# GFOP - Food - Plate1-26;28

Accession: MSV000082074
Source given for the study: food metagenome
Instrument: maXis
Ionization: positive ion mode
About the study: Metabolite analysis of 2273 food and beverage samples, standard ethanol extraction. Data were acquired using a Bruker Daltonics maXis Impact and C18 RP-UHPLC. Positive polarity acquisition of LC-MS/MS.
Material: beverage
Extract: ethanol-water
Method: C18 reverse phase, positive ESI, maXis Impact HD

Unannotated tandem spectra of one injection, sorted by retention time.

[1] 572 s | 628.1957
DOMINANT, > 70 %: 355.0688
MAJOR, 30–70 %: 356.0701; 299.0605; 285.0092; 223.0626
MINOR, 10–30 %: 371.0986; 360.0266; 359.0265; 357.0673; 300.0614; 281.0484; 266.9980; 225.0413
TRACE, ≤ 10 %: 625.0342; 445.1205; 430.0908; 429.0927; 373.0901; 372.1003; 361.0255; 343.0162; 342.0181; 341.0120; 303.0174; 301.0570; 297.0809; 287.0056; 286.0097; 282.0493; 239.0948; 226.0424; 224.0634; 167.0567; 149.0416; 91.0578; 73.0484

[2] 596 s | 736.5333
DOMINANT, > 70 %: 736.5333
MAJOR, 30–70 %: 601.5182
MINOR, 10–30 %: 184.0710
TRACE, ≤ 10 %: 734.5685; 695.4644; 599.4959; 597.4875; 576.5087; 575.5063; 554.5191; 549.4955; 337.2681; 308.2950; 306.2835; 300.2857; 282.2790; 265.2570; 264.2648; 263.2340; 185.0743; 164.0083; 135.1214; 120.9656

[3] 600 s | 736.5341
DOMINANT, > 70 %: 736.5356
MAJOR, 30–70 %: 601.5201; 184.0721
TRACE, ≤ 10 %: 695.4625; 599.5103; 597.4858; 575.5060; 549.4977; 265.2536; 185.0731; 164.0072; 135.1156

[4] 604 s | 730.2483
DOMINANT, > 70 %: 184.0724
MINOR, 10–30 %: 727.9745; 727.4725; 589.5194
TRACE, ≤ 10 %: 728.4721; 727.5787; 669.5018; 668.4995; 590.5227; 543.4930

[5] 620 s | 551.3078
DOMINANT, > 70 %: 493.3529
MAJOR, 30–70 %: 349.2352; 80.9490
MINOR, 10–30 %: 494.3565; 327.2510; 296.2555; 282.2794; 84.0469

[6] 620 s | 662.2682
DOMINANT, > 70 %: 493.3494
MAJOR, 30–70 %: 494.3550
MINOR, 10–30 %: 349.2334; 327.2507
TRACE, ≤ 10 %: 495.3571; 493.2545; 350.2396; 328.2553; 195.0835; 127.1101

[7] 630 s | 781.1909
DOMINANT, > 70 %: 781.1859
MAJOR, 30–70 %: 184.0721
MINOR, 10–30 %: 357.0652; 356.0682; 355.0710
TRACE, ≤ 10 %: 601.5223; 447.1154; 446.1190; 431.0855; 430.0900; 429.0867; 416.0291; 373.0957; 372.1004; 371.0998; 362.0276; 361.0255; 360.0251; 359.0271; 358.0728; 343.0092; 341.0185; 302.0598; 301.0603; 300.0602; 299.0620; 297.0793; 286.0076; 285.0078; 281.0532; 227.0447; 226.0472; 225.0445; 224.0648; 223.0650; 185.0785

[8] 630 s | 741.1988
DOMINANT, > 70 %: 601.5200; 299.0607
MAJOR, 30–70 %: 602.5235; 359.0286; 167.0545
MINOR, 10–30 %: 429.0832; 416.0376; 415.0383; 361.0228; 360.0273; 355.0679; 344.9771; 301.0571; 300.0592; 285.0048; 282.0477; 281.0532; 239.0938; 225.0417; 184.0730; 149.0432
TRACE, ≤ 10 %: 503.1108; 430.0900; 417.0399; 356.0623; 346.9666; 345.9736; 341.0173; 302.0585; 283.0347; 265.2489; 245.2272; 240.0957; 221.0819; 168.0543; 73.0476

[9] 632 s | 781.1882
DOMINANT, > 70 %: 184.0724
MAJOR, 30–70 %: 781.1874
MINOR, 10–30 %: 357.0676; 355.0641; 299.0585
TRACE, ≤ 10 %: 601.5184; 431.0901; 371.1015; 361.0277; 360.0258; 359.0260; 356.0712; 301.0627; 287.0058; 285.0074; 223.0632; 185.0780; 124.9990

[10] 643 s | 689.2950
DOMINANT, > 70 %: 521.3810
MAJOR, 30–70 %: 522.3852; 195.0881
MINOR, 10–30 %: 355.2854
TRACE, ≤ 10 %: 377.2663; 356.2871; 349.2374; 327.2491; 127.1096

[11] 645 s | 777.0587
DOMINANT, > 70 %: 355.2832
MAJOR, 30–70 %: 356.2886; 327.2521
MINOR, 10–30 %: 328.2552; 184.0730; 155.1424; 127.1102
TRACE, ≤ 10 %: 521.3831; 447.2240; 357.2930; 201.1459; 156.1443; 128.1142

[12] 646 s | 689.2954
DOMINANT, > 70 %: 521.3815
MAJOR, 30–70 %: 522.3846
MINOR, 10–30 %: 355.2829
TRACE, ≤ 10 %: 619.5219; 523.3831; 378.2702; 377.2652; 356.2871; 350.2351; 349.2326; 328.2533; 327.2513; 195.0871; 155.1376; 127.1105

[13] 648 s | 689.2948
DOMINANT, > 70 %: 521.3818
MINOR, 10–30 %: 686.4479; 522.3831
TRACE, ≤ 10 %: 687.4752; 686.5517; 620.5285; 619.5278; 523.3839; 377.2678; 355.2776

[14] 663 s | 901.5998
DOMINANT, > 70 %: 901.5992
TRACE, ≤ 10 %: 87.0456

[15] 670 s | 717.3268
DOMINANT, > 70 %: 549.4113
MAJOR, 30–70 %: 550.4178
MINOR, 10–30 %: 355.2804; 195.0870
TRACE, ≤ 10 %: 551.4155; 405.2967; 383.3186; 377.2691; 356.2869

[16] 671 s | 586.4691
DOMINANT, > 70 %: 355.2823
MAJOR, 30–70 %: 549.4139; 383.3167; 155.1415
MINOR, 10–30 %: 558.0151; 384.3232; 356.2864; 127.1103
TRACE, ≤ 10 %: 550.4239; 475.3114; 474.2897; 418.2433; 357.2903

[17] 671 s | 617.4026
DOMINANT, > 70 %: 549.4132; 540.0065
MAJOR, 30–70 %: 550.4128; 477.9885
MINOR, 10–30 %: 558.0131; 475.9909; 455.9899; 415.9737; 413.9753; 393.9690; 377.2646; 355.2800
TRACE, ≤ 10 %: 551.4211; 478.9739; 457.9794; 416.9561; 411.9753; 405.2936; 395.9681; 385.3206; 384.3214; 383.3174; 373.9572; 356.2774; 352.9442; 351.9547; 333.9467; 331.9535; 329.9535; 291.9358; 289.9407; 287.9456; 155.1406

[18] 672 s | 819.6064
DOMINANT, > 70 %: 355.2851
MAJOR, 30–70 %: 383.3161
MINOR, 10–30 %: 356.2888; 155.1414; 127.1095
TRACE, ≤ 10 %: 550.4112; 549.4030; 384.3262

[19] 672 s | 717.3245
DOMINANT, > 70 %: 549.4128
MAJOR, 30–70 %: 550.4172
MINOR, 10–30 %: 355.2827
TRACE, ≤ 10 %: 551.4274; 405.2976; 384.3227; 383.3157; 378.2715; 377.2657; 356.2911; 195.0863; 155.1420; 127.1096

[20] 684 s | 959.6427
DOMINANT, > 70 %: 959.6429
TRACE, ≤ 10 %: 823.5535; 707.4653; 649.4117; 605.5450

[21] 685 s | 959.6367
DOMINANT, > 70 %: 959.6400
TRACE, ≤ 10 %: 957.6880; 605.5418; 603.5286; 591.3684; 200.1143

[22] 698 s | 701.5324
DOMINANT, > 70 %: 701.5325
MINOR, 10–30 %: 577.4429; 293.2089; 184.0716
TRACE, ≤ 10 %: 699.5217; 613.4813; 419.2695; 383.3167

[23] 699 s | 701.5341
DOMINANT, > 70 %: 701.5327
MINOR, 10–30 %: 577.4441; 293.2098; 184.0735
TRACE, ≤ 10 %: 699.5259; 614.4783; 613.4730; 578.4509; 420.2880; 419.2769; 409.3272; 405.2966; 383.3220; 381.2999; 319.2206

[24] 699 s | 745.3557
DOMINANT, > 70 %: 577.4451
MAJOR, 30–70 %: 578.4476
MINOR, 10–30 %: 405.2932; 383.3161
TRACE, ≤ 10 %: 579.4457; 384.3208; 195.0892

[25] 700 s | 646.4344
DOMINANT, > 70 %: 577.4436
MAJOR, 30–70 %: 578.4470
MINOR, 10–30 %: 405.2968; 383.3146
TRACE, ≤ 10 %: 644.5978; 580.4565; 579.4521; 406.2957; 384.3167; 264.2659; 155.1436; 95.0843

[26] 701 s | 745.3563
DOMINANT, > 70 %: 577.4448
MAJOR, 30–70 %: 578.4452
MINOR, 10–30 %: 405.2964; 383.3167
TRACE, ≤ 10 %: 579.4379; 195.0816; 155.1429

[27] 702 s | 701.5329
DOMINANT, > 70 %: 701.5334
MINOR, 10–30 %: 577.4417; 319.2259; 293.2100; 184.0724
TRACE, ≤ 10 %: 632.5911; 613.4760; 585.4527; 578.4739; 445.2970; 383.3168

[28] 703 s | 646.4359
DOMINANT, > 70 %: 577.4453
MAJOR, 30–70 %: 644.5966
MINOR, 10–30 %: 578.4503; 405.2978; 383.3169
TRACE, ≤ 10 %: 579.4564; 327.2630; 264.2684

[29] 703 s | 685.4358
DOMINANT, > 70 %: 685.4364
TRACE, ≤ 10 %: 683.4423

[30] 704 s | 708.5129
DOMINANT, > 70 %: 607.3920; 551.3290
MAJOR, 30–70 %: 664.4525; 663.4539; 608.3951; 552.3334; 495.2658; 184.0723
MINOR, 10–30 %: 496.2672; 439.2043
TRACE, ≤ 10 %: 706.5305; 705.5482; 665.4589; 644.6003; 609.3960; 577.4522; 553.3383; 185.0712

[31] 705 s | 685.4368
DOMINANT, > 70 %: 685.4365

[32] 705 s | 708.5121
DOMINANT, > 70 %: 663.4538; 607.3914; 551.3283
MAJOR, 30–70 %: 664.4591; 608.3942; 552.3315; 495.2650
MINOR, 10–30 %: 496.2701; 439.2014; 184.0724
TRACE, ≤ 10 %: 708.5116; 705.5428; 705.4646; 666.4694; 665.4611; 664.3378; 663.3557; 645.5947; 644.6046; 610.4153; 609.3986; 577.4443; 554.3392; 553.3334; 551.2046; 497.2668; 440.2090; 383.1409

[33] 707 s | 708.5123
DOMINANT, > 70 %: 663.4545; 607.3917; 551.3284; 495.2656
MAJOR, 30–70 %: 664.4584; 608.3939; 552.3316
MINOR, 10–30 %: 609.4007; 496.2700; 439.2040
TRACE, ≤ 10 %: 708.5093; 706.5482; 705.5513; 705.4751; 665.4614; 663.3389; 644.6016; 610.4001; 577.4360; 554.3446; 553.3366; 497.2731; 440.2060; 383.1373; 184.0714

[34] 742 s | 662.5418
DOMINANT, > 70 %: 662.5417
MAJOR, 30–70 %: 573.4807; 383.3184
MINOR, 10–30 %: 552.5139; 551.5002; 411.3430; 405.2998

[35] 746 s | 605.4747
DOMINANT, > 70 %: 605.4775
MINOR, 10–30 %: 495.4441
TRACE, ≤ 10 %: 517.4172; 496.4435; 405.2953; 383.3155; 377.2603; 355.2828; 349.2325; 327.2531; 299.2177; 183.1743

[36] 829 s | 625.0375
DOMINANT, > 70 %: 622.0289
MINOR, 10–30 %: 623.0316; 540.0057
TRACE, ≤ 10 %: 558.0169; 541.0084; 477.9890; 475.9933; 455.9880; 415.9717; 413.9765; 393.9695; 331.9538
